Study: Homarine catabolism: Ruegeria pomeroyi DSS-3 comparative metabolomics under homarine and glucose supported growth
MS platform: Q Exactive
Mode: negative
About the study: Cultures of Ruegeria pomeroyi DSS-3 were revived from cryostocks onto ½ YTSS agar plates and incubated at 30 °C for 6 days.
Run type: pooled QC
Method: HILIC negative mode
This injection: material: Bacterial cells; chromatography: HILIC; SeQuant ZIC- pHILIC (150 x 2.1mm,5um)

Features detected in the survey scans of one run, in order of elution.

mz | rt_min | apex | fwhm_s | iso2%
473.0822 | 11.83 | 5.9e4 | 7 | -
389.1259 | 11.84 | 2.3e5 | 11 | -
416.1448 | 11.84 | 1.7e5 | 15 | -
175.9535 | 11.84 | 5.8e4 | 9 | -
293.1760 | 11.86 | 9.8e4 | 21 | -
61.0038 | 11.86 | 5.6e4 | 10 | -
112.0141 | 11.86 | 4.7e4 | 7 | -
141.0005 | 11.88 | 8.8e4 | 19 | -
375.1311 | 11.89 | 2.0e5 | 14 | -
98.0600 | 11.89 | 5.3e4 | 9 | -
491.0931 | 11.89 | 5.2e4 | 11 | -
61.0007 | 11.91 | 3.0e5 | 57 | -
486.1865 | 11.91 | 2.8e5 | 11 | -
142.0500 | 11.91 | 2.2e5 | 11 | -
214.0800 | 11.91 | 1.1e5 | 34 | -
355.1535 | 11.91 | 8.3e4 | 13 | -
391.1230 | 11.91 | 6.3e4 | 11 | -
413.1160 | 11.91 | 5.8e4 | 11 | -
88.0391 | 11.92 | 2.8e5 | 20 | -
341.1090 | 11.92 | 6.2e4 | 38 | -
61.0266 | 11.92 | 5.4e4 | 15 | -
485.1834 | 11.92 | 4.6e4 | 10 | -
103.0025 | 11.94 | 4.1e4 | 8 | -
61.0262 | 11.96 | 6.6e4 | 15 | -
154.0112 | 11.97 | 9.3e4 | 17 | -
305.9954 | 11.97 | 7.5e4 | 17 | -
383.9729 | 11.97 | 6.7e4 | 21 | -
210.9312 | 11.99 | 8.0e4 | 33 | -
147.0482 | 12.01 | 2.9e5 | 4 | -
132.8667 | 12.01 | 2.4e5 | 5 | -
134.8639 | 12.01 | 1.4e5 | 8 | -
161.0451 | 12.01 | 8.6e4 | 39 | -
145.0610 | 12.01 | 7.2e4 | 10 | -
95.9835 | 12.01 | 6.3e4 | 27 | -
61.0162 | 12.02 | 1.6e5 | 4 | -
147.0666 | 12.02 | 1.3e5 | 32 | -
93.0082 | 12.02 | 7.6e4 | 12 | -
202.0728 | 12.02 | 6.7e4 | 8 | -
90.0086 | 12.02 | 6.4e4 | 11 | -
173.0823 | 12.02 | 5.9e4 | 12 | -
165.0772 | 12.02 | 5.5e4 | 8 | -
201.0775 | 12.02 | 4.5e4 | 10 | -
77.9683 | 12.04 | 2.0e5 | 152 | -
61.0172 | 12.04 | 1.7e5 | 20 | -
78.9578 | 12.04 | 4.1e4 | 7 | -
155.9460 | 12.06 | 3.1e5 | 63 | -
156.9432 | 12.06 | 2.0e5 | 40 | -
66.0085 | 12.06 | 1.4e5 | 9 | -
175.0618 | 12.06 | 1.0e5 | 13 | -
293.8912 | 12.06 | 9.6e4 | 44 | -
116.0243 | 12.06 | 6.0e4 | 10 | -
96.0555 | 12.06 | 5.3e4 | 23 | -
88.9868 | 12.06 | 5.2e4 | 15 | -
127.0502 | 12.06 | 4.9e4 | 34 | -
183.0669 | 12.06 | 4.3e4 | 8 | -
275.1080 | 12.07 | 5.2e4 | 11 | -
216.0885 | 12.07 | 4.8e4 | 22 | -
94.0285 | 12.07 | 3.9e4 | 6 | -
174.0400 | 12.09 | 1.9e5 | 9 | -
67.0289 | 12.09 | 5.6e4 | 9 | -
133.0397 | 12.09 | 5.5e4 | 23 | -
116.0342 | 12.09 | 4.9e4 | 21 | -
200.0937 | 12.09 | 4.4e4 | 10 | -
113.0345 | 12.09 | 4.3e4 | 9 | -
234.9214 | 12.11 | 1.7e5 | 57 | -
156.9507 | 12.12 | 5.8e4 | 7 | -
136.9356 | 12.12 | 5.2e4 | 62 | -
370.8687 | 12.14 | 1.6e5 | 36 | -
134.9721 | 12.14 | 9.1e4 | 32 | -
296.0864 | 12.14 | 5.5e4 | 6 | -
108.0385 | 12.14 | 5.2e4 | 9 | -
175.9536 | 12.14 | 5.1e4 | 21 | -
156.9541 | 12.14 | 5.0e4 | 19 | -
61.0163 | 12.15 | 3.2e5 | 9 | -
174.9612 | 12.15 | 1.3e5 | 59 | -
171.0056 | 12.15 | 1.2e5 | 9 | -
105.9347 | 12.15 | 4.6e4 | 24 | -
129.0182 | 12.17 | 6.7e4 | 20 | -
218.9630 | 12.17 | 6.3e4 | 39 | -
216.9214 | 12.17 | 5.3e4 | 37 | -
123.8321 | 12.17 | 4.6e4 | 21 | -
194.9393 | 12.19 | 3.3e5 | 102 | -
233.9239 | 12.19 | 2.6e5 | 48 | -
235.9533 | 12.19 | 1.5e5 | 53 | -
312.8991 | 12.19 | 1.5e5 | 28 | -
332.8841 | 12.19 | 9.9e4 | 28 | -
311.9016 | 12.20 | 1.8e5 | 37 | -
294.8883 | 12.20 | 8.9e4 | 31 | -
284.2676 | 12.20 | 6.6e4 | 28 | -
226.9078 | 12.20 | 4.8e4 | 11 | -
133.0590 | 12.20 | 4.7e4 | 22 | -
77.0534 | 12.22 | 3.7e5 | 9 | -
120.0370 | 12.22 | 1.1e5 | 9 | -
102.0264 | 12.22 | 9.9e4 | 15 | -
313.9311 | 12.24 | 1.3e5 | 37 | -
111.0188 | 12.24 | 9.3e4 | 27 | -
177.0397 | 12.24 | 5.6e4 | 11 | -
73.0283 | 12.25 | 3.1e5 | 17 | -
90.0086 | 12.27 | 9.3e4 | 6 | -
146.0715 | 12.27 | 8.2e4 | 28 | -
